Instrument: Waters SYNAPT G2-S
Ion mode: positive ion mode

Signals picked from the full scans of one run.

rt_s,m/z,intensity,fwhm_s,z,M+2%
708,559.363,2.1e2,2,-,-
708,632.633,2.5e2,5,-,-
708,111.092,3.9e2,15,-,-
708,467.210,2.9e2,3,-,-
708,359.243,2.9e2,4,-,-
708,281.248,2.4e2,1,-,-
708,480.279,2.2e2,2,-,-
708,612.349,2.2e2,2,-,-
709,98.985,3.2e2,3,-,-
709,415.152,3.1e2,3,-,-
709,937.576,2.6e2,3,-,-
709,149.024,2.6e2,5,-,-
709,469.389,4.8e2,2,-,-
709,612.360,2.9e2,5,-,-
709,471.321,2.4e2,3,-,-
709,551.291,2.3e2,2,-,-
709,139.123,2.2e2,22,-,-
709,1024.621,4.1e2,8,-,-
709,1054.351,3.6e2,2,-,-
709,399.178,3.0e2,5,-,-
709,457.290,2.7e2,8,-,-
709,766.659,2.4e2,3,-,-
710,479.274,4.8e2,2,-,-
710,583.298,2.5e2,2,-,-
710,281.246,2.3e2,2,-,-
710,583.305,3.3e2,3,-,-
710,399.352,2.8e2,3,-,-
710,794.686,2.2e2,1,-,-
710,519.183,3.0e2,2,-,-
710,319.225,2.4e2,4,-,-
710,768.110,2.2e2,3,-,-
710,419.316,3.3e2,8,-,-
710,532.263,3.2e2,2,-,-
710,452.394,3.2e2,6,-,-
710,103.075,2.6e2,3,-,-
710,584.473,2.3e2,1,-,-
710,489.319,4.9e2,2,-,-
710,576.283,4.6e2,4,-,-
710,479.279,3.5e2,1,-,-
710,1021.362,2.6e2,8,-,-
